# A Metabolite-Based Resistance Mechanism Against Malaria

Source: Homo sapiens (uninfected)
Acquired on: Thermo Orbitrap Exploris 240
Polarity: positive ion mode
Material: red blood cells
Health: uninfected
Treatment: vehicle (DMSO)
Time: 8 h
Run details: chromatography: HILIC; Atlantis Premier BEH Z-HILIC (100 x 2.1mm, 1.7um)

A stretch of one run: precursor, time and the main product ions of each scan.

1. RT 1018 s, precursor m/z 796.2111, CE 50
559.4324  696
767.4369  1000

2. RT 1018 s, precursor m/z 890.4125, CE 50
400.1622  201
405.2242  207
524.2490  319
536.2791  213
538.2255  202
546.2561  201
553.3134  533
554.2939  249
637.3379  313
654.3562  856
655.3674  287
656.3584  306
726.3864  214
749.4454  355
767.4404  1000
768.4448  434
772.4267  396
791.4167  253
820.4763  357
860.4555  243
866.5158  465
867.5134  214

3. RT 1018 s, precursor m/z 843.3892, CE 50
654.3650  1000
655.3490  763
749.4472  725
821.4894  772

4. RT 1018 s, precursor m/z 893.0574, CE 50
429.2540  738
484.2830  741
519.2573  981
536.7885  748
553.3084  727
767.4407  1000
799.4651  828

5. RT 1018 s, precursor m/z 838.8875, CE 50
110.0714  1000
118.9552  254
120.0810  622
129.1019  380
136.0759  270
688.9991  267

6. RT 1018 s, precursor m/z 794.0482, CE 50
152.0993  1000
356.6808  822
565.9865  857
745.8321  783

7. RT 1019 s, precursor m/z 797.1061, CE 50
400.1617  160
445.2083  136
466.2809  187
467.1901  368
476.2610  201
493.2555  141
524.2524  146
538.2208  244
553.3090  515
554.3067  146
622.3396  190
636.8442  244
637.3174  166
654.3554  932
655.3630  369
656.3635  201
685.3644  146
749.4460  231
767.4398  1000
768.4389  327
772.4268  271
773.4344  190

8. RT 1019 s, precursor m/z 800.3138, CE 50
767.4426  1000
776.7037  813

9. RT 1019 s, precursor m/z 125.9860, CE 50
67.7347  661
74.1513  564
92.6544  599
108.0441  1000

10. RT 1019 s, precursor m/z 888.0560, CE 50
110.0715  1000
120.0810  294
181.3385  222
223.6233  263
291.1222  288

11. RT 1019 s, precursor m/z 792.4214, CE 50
122.4120  705
189.3842  747
228.4267  1000
233.1084  842
574.4874  735
604.1627  752

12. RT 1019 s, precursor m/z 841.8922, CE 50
400.1595  275
467.1895  426
476.2611  237
524.2469  326
538.2252  254
553.3114  498
621.3531  228
637.3367  500
654.3569  955
655.3653  564
736.4049  242
749.4296  350
750.4402  302
767.4422  1000
768.4486  342
772.4265  236
773.4237  270
791.4126  324
807.4309  334
813.4210  273
820.4821  387
821.4625  353

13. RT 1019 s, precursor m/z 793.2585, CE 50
110.0710  1000
601.2314  615
627.4413  619
696.3433  579

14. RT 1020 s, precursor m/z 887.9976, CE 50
94.3495  171
110.0710  1000
120.0809  365
127.3114  191

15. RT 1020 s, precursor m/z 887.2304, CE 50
110.0708  1000
120.0811  348
172.1293  164
456.7830  180

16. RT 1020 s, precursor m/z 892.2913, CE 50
400.1634  399
428.0746  426
524.2413  512
553.3095  558
616.2736  439
654.3579  1000
767.4445  660

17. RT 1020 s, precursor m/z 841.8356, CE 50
400.1603  229
441.1911  236
467.1913  342
471.2642  229
524.2455  334
553.3090  670
554.2874  304
654.3539  846
655.3621  290
656.3743  303
708.3658  207
724.3699  217
749.4460  320
767.4440  1000
768.4393  247
769.4380  200
772.4185  316
772.9240  268
791.4117  244
813.4204  345
820.4793  341
837.4172  285

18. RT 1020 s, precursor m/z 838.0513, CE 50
88.0341  412
110.0711  1000
474.2225  388
633.0956  375

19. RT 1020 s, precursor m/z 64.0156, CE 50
40.9137  1000
41.2039  869
41.3517  868
41.7279  836
43.1551  967
44.5137  896
49.5773  824
50.1779  963
50.6666  829
50.9993  860
51.9257  863
52.1251  826
52.5790  912
52.7516  849
54.2577  878
57.3555  827
57.5591  829
57.9592  916
59.0910  934
59.2978  868
59.8971  985
62.3026  884

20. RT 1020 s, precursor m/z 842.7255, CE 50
466.2773  512
477.2533  537
553.3038  522
654.3602  773
687.7120  444
693.3984  493
767.4481  1000
772.4261  559

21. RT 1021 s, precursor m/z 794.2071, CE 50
405.1387  560
423.0235  558
440.7598  711
458.9485  541
459.0364  557
464.1245  628
494.8004  727
529.0513  626
562.4135  522
598.3222  637
653.6786  612
713.2300  556
726.4754  731
741.8880  669
789.2617  1000

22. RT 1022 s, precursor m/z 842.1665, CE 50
467.1869  474
553.3157  450
593.3381  388
639.1276  359
654.3621  1000
767.4433  807
768.4436  695
820.4789  463
839.4005  523

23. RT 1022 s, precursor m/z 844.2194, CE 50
400.1653  561
481.0867  447
656.3538  538
684.3649  523
728.4941  462
767.4538  1000

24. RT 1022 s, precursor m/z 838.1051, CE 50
110.0715  1000
203.9590  317
442.3770  367
671.3674  451

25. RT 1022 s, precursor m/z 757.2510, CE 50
538.2262  539
553.3148  580
589.5698  407
607.3608  505
654.3465  1000
671.6193  551
693.3756  432

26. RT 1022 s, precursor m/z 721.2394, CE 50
449.5238  1000

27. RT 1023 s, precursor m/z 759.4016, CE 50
759.3715  863
759.8600  1000

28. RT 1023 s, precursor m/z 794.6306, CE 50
94.1310  519
110.0716  1000
209.9065  453
313.2141  553

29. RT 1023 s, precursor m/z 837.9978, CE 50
652.1768  1000

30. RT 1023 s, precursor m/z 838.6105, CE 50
110.0715  1000
120.0809  514
122.8598  331
169.4524  301
228.4228  308

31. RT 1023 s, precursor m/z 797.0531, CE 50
467.1880  292
497.2140  178
524.2458  188
538.2272  314
553.3109  465
600.2961  177
621.3453  299
637.3290  277
654.3587  921
655.3591  323
656.3653  244
693.3848  243
708.3641  192
749.4385  226
750.4366  194
765.4121  223
767.4424  1000
768.4456  299
772.4221  345
773.4340  195
777.4180  193
777.9456  235

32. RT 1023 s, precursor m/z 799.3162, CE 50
654.3626  813
767.4474  1000

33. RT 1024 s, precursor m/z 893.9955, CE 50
442.7956  616
637.8066  632
654.3557  1000
726.3568  787
767.4431  679
874.4474  997

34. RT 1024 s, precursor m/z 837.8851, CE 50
1319.6320  834
1568.9021  873
1640.4766  898
2090.7136  907
4898.9312  1000

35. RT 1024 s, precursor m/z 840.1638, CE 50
902.7018  949
1869.9423  1000

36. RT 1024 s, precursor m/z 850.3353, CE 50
494.7319  794
614.7230  873
767.4415  1000

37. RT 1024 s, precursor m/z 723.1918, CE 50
401.3048  786
408.6625  564
422.9723  580
435.5524  736
467.1772  675
525.8093  706
534.2754  684
571.5065  556
585.8087  558
608.1662  770
622.1825  676
643.7722  662
655.9499  620
679.0193  1000

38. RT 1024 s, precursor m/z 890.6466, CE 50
466.2753  199
467.1871  203
524.2498  208
527.7990  224
538.2285  204
553.3135  402
554.2964  210
621.3463  190
654.3552  987
655.3641  299
656.3690  237
693.3815  231
749.4420  353
767.4410  1000
768.4414  370
772.4243  291
772.9236  201
813.4149  190
820.4857  260
839.4340  197
840.4466  201
866.5092  368

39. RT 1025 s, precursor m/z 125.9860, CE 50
62.0205  439
84.9599  1000
86.0530  481
108.0445  768
115.0499  454

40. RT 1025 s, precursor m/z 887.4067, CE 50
110.0718  1000
120.0803  393
129.1021  507
146.8166  303
442.4334  290
655.3723  344

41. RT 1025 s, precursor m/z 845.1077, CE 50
835.9451  1000

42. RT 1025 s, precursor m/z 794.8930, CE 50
84.0805  832
110.0717  1000
138.0039  757
169.1356  779
259.0413  734
510.4300  861

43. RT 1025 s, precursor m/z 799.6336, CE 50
599.3101  607
654.3640  949
655.3469  727
767.4438  1000

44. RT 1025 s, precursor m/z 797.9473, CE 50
417.3285  946
423.7902  1000

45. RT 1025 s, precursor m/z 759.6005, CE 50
597.8866  622
637.3174  818
654.3557  1000

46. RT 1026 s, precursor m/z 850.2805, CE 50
460.8017  580
637.3300  606
767.4388  1000

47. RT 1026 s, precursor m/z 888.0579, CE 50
105.9269  366
110.0714  1000
127.9574  349
129.1024  497
152.8430  355
596.1017  317

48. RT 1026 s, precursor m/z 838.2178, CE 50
110.0716  1000
120.0810  323
126.9814  350
150.9459  346
232.0762  332
373.3760  362
517.3812  360
569.3639  427
767.8757  370

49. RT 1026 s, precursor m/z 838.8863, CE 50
101.0466  288
110.0717  1000
120.0805  367
460.7492  352
611.1776  319

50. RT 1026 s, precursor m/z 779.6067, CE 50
433.1873  912
445.0919  922
454.6957  812
465.1624  980
468.2551  820
482.0493  808
541.4869  895
541.5903  993
580.2166  889
678.6758  846
709.0061  900
718.1313  1000
719.5781  908
727.8378  870
729.9273  918
733.3753  813
737.6464  850

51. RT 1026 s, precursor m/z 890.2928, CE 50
445.2107  249
466.2798  278
467.1889  484
524.2484  263
538.2316  259
553.3109  499
621.3550  250
654.3621  896
655.3605  322
693.3876  231
726.3829  264
737.4171  240
749.4384  338
767.4424  1000
768.4474  441
772.4258  464
772.9239  247
806.4272  280
813.4147  270
820.4869  411
866.5068  452
867.5106  302

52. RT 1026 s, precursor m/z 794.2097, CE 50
84.0805  572
91.0476  562
103.4479  623
110.0713  992
225.5176  611
228.4323  1000

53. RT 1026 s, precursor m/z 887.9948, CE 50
94.2543  323
110.0717  1000
120.0803  290
228.4330  309
296.4613  261
605.7366  228

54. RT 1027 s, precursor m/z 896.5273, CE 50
473.4314  642
550.0115  665
866.5036  1000

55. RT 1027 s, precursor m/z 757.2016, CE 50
425.2144  263
467.1892  331
513.4170  279
538.2232  464
553.3052  458
654.3610  1000
655.3612  426
656.3514  380
708.3524  349

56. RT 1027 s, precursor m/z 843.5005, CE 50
449.2579  504
467.1857  613
550.3157  478
615.3373  476
654.3649  1000
820.4921  450

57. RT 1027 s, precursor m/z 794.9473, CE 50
94.2659  768
98.1010  792
149.9068  794
158.4811  767
228.4208  940
312.4439  768
502.3617  1000

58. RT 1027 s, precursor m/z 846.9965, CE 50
660.6929  1000

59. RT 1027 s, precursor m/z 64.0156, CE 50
40.4320  929
44.5182  1000

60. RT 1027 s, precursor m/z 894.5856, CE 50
637.3180  606
767.4482  1000
822.4099  924
